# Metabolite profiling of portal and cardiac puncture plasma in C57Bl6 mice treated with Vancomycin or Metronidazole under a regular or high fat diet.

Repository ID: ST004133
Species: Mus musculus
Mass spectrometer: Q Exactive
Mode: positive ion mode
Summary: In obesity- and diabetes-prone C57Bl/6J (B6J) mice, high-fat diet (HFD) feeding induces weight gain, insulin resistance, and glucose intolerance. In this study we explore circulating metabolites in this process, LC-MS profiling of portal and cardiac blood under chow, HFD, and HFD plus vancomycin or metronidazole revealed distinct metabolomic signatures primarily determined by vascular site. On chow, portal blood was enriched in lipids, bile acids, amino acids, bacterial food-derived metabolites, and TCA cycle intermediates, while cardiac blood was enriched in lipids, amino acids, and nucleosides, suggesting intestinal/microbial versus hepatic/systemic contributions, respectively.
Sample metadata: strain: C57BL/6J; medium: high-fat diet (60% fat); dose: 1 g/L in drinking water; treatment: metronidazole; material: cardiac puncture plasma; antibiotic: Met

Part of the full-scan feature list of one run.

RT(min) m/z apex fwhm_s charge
1.76 447.256 2.4e6 3 1
1.76 483.253 1.6e6 4 -
1.76 432.189 1.6e6 3 1
1.76 578.385 1.5e6 3 -
1.76 389.286 1.5e6 3 1
1.76 371.276 1.4e6 3 1
1.76 406.277 1.2e6 3 1
1.76 346.220 9.1e5 5 1
1.76 361.183 8.7e5 2 -
1.76 156.137 8.2e5 3 -
1.76 357.224 7.7e5 4 -
1.76 375.235 6.2e5 6 -
1.76 178.085 5.5e5 3 -
1.76 265.102 3.7e5 3 -
1.76 129.090 3.3e5 6 -
1.76 385.292 2.7e5 4 -
1.76 374.251 2.5e5 5 -
1.76 397.181 2.3e5 3 -
1.76 239.090 2.2e5 3 -
1.76 152.106 2.1e5 3 -
1.76 608.593 1.7e5 2 -
1.76 642.259 1.6e5 2 -
1.76 459.256 1.6e5 1 -
1.77 378.209 1.0e6 3 -
1.77 389.250 8.4e5 3 -
1.77 325.197 3.7e5 5 -
1.77 242.173 3.1e5 3 -
1.77 333.188 2.9e5 3 -
1.77 279.111 2.8e5 3 -
1.77 287.219 1.8e5 4 -
1.77 241.178 2.6e6 5 -
1.77 357.261 1.8e6 3 1
1.77 375.271 1.8e6 3 1
1.77 392.261 8.0e5 3 1
1.77 273.204 7.5e5 3 -
1.77 364.230 6.1e5 5 -
1.77 295.188 4.1e5 5 -
1.77 470.241 3.8e5 3 -
1.77 564.370 2.9e5 3 -
1.77 309.204 2.6e5 4 -
1.77 372.243 2.2e5 3 -
1.77 283.173 2.1e5 3 -
1.78 276.215 1.3e6 4 -
1.78 350.214 8.4e5 3 -
1.78 332.204 6.9e5 3 -
1.78 318.188 4.3e5 5 -
1.78 203.127 3.9e5 3 -
1.78 207.137 3.0e5 5 -
1.78 139.111 2.9e5 5 -
1.78 390.245 2.5e5 6 -
1.78 311.219 2.1e5 5 -
1.78 640.617 2.1e5 4 -
1.78 124.111 1.9e5 4 -
1.78 210.148 4.8e5 2 -
1.78 631.234 4.6e5 3 1
1.78 347.204 3.8e5 2 -
1.78 255.194 3.1e5 3 -
1.78 594.578 2.9e5 3 -
1.78 195.137 2.6e5 5 -
1.78 550.355 2.3e5 3 -
1.79 415.228 2.6e6 4 1
1.79 469.238 1.5e6 4 -
1.79 390.209 1.4e6 3 1
1.79 406.313 1.3e6 3 1
1.79 329.147 9.3e5 5 -
1.79 228.158 7.8e5 3 -
1.79 144.981 7.3e5 1 -
1.79 313.139 7.0e5 2 -
1.79 327.214 6.3e5 6 -
1.79 304.173 5.8e5 5 -
1.79 378.245 5.7e5 5 -
1.79 341.229 5.1e5 6 -
1.79 311.182 4.9e5 4 -
1.79 508.204 4.2e5 4 -
1.79 143.106 4.1e5 3 -
1.79 242.181 3.8e5 5 -
1.79 423.211 3.7e5 3 -
1.79 364.194 3.7e5 4 -
1.79 347.167 3.1e5 3 -
1.79 268.152 3.0e5 2 -
1.79 306.225 3.0e5 4 -
1.79 240.166 2.8e5 5 -
1.79 346.254 2.5e5 3 -
1.79 666.634 2.3e5 2 -
1.79 298.134 2.1e5 4 -
1.79 373.219 2.1e5 3 -
1.79 121.100 2.0e5 3 -
1.79 362.214 1.9e5 6 -
1.79 455.222 9.8e5 4 1
1.79 376.193 7.4e5 3 -
1.79 221.116 3.5e5 3 -
1.79 169.121 2.1e5 4 -
1.79 347.157 2.0e5 1 -
1.79 232.153 6.5e5 4 -
1.79 336.199 2.6e5 4 -
1.79 115.075 2.6e5 3 -
1.80 399.247 2.0e6 3 1
1.80 419.224 8.9e5 4 1
1.80 538.516 8.5e5 3 1
1.80 315.178 7.9e5 10 -
1.80 301.162 5.4e5 5 -
1.80 409.180 4.2e5 4 -
1.80 265.141 3.3e5 11 -
1.80 395.164 2.5e5 3 -
1.80 401.214 2.7e6 4 1
1.80 239.162 2.1e6 5 -
1.80 441.206 9.5e5 2 1
1.80 131.533 7.7e5 4 -
1.80 225.147 7.5e5 8 -
1.80 221.152 7.0e5 5 -
1.80 237.110 6.6e5 3 -
1.80 359.240 5.4e5 3 -
1.80 97.101 5.1e5 4 -
1.80 641.255 4.7e5 4 -
1.80 251.126 4.2e5 9 -
1.80 473.271 3.7e5 2 -
1.80 146.059 3.6e5 2 -
1.80 132.044 3.6e5 3 -
1.80 83.084 3.5e5 3 -
1.80 370.105 2.8e5 2 -
1.80 293.172 2.4e5 4 -
1.80 160.149 2.2e5 6 -
1.80 513.264 2.2e5 2 -
1.81 256.153 9.6e5 6 -
1.81 109.101 7.2e5 6 -
1.81 375.152 5.4e5 3 -
1.81 453.164 5.4e5 4 -
1.81 476.282 5.1e5 5 -
1.81 107.085 4.9e5 5 -
1.81 427.191 4.3e5 3 -
1.81 322.183 4.2e5 2 -
1.81 508.308 3.9e5 3 -
1.81 186.980 3.8e5 4 -
1.81 520.505 2.8e5 3 -
1.81 282.168 2.8e5 4 -
1.81 491.282 2.7e5 1 -
1.81 83.616 2.3e5 1 -
1.81 422.235 1.8e6 4 1
1.81 437.190 1.7e6 3 1
1.81 387.199 1.5e6 5 1
1.81 157.085 1.1e6 3 -
1.81 269.126 1.1e6 5 1
1.81 295.115 1.1e6 3 1
1.81 397.198 9.8e5 3 1
1.81 218.137 7.7e5 10 -
1.81 227.163 7.6e5 6 -
1.81 320.240 6.0e5 4 -
1.81 405.209 5.2e5 2 -
1.81 274.163 4.5e5 3 -
1.81 448.251 3.1e5 2 -
1.81 112.017 3.0e5 4 -
1.81 389.167 2.0e5 3 -
1.81 286.199 2.0e5 6 -
1.82 460.266 2.5e6 4 -
1.82 223.131 1.1e6 7 -
1.82 278.194 1.0e6 4 -
1.82 283.150 9.4e5 3 -
1.82 198.184 9.3e5 75 -
1.82 369.222 8.6e5 2 1
1.82 285.092 8.0e5 3 -
1.82 260.184 7.2e5 4 -
1.82 254.137 6.2e5 4 -
1.82 175.095 4.6e5 3 -
1.82 147.064 2.9e5 2 -
1.82 381.214 2.7e5 3 -
1.82 392.298 2.7e5 2 -
1.82 103.800 2.4e5 2 -
1.82 522.324 1.9e5 3 -
1.82 270.168 5.6e5 6 -
1.82 73.544 2.1e5 2 -
1.82 136.021 2.0e5 3 -
1.83 111.020 6.6e5 6 -
1.83 193.121 3.8e5 4 -
1.83 262.199 3.4e5 2 -
1.83 83.084 2.8e5 2 -
1.83 331.235 2.7e5 2 -
1.83 90.014 2.5e5 1 -
1.83 302.194 2.5e5 4 -
1.83 290.157 2.1e5 4 -
1.83 245.173 1.4e6 3 1
1.83 133.064 3.9e5 10 -
1.83 237.183 3.3e5 3 -
1.83 357.212 2.8e5 2 -
1.83 209.176 2.7e5 2 -
1.83 244.189 2.8e6 3 1
1.83 269.134 2.3e6 3 1
1.83 286.163 8.4e5 3 -
1.83 611.244 3.6e5 2 -
1.83 404.215 3.3e5 1 -
1.83 211.168 2.4e5 3 -
1.83 627.239 2.0e5 2 -
1.84 387.189 2.4e6 3 1
1.84 288.179 9.6e5 5 -
1.84 209.152 6.0e5 5 -
1.84 254.210 2.6e5 2 -
1.84 173.132 2.5e5 2 -
1.84 665.240 2.4e5 3 -
1.84 264.179 2.5e6 3 -
1.84 408.220 1.1e6 3 1
1.84 267.157 1.0e6 6 -
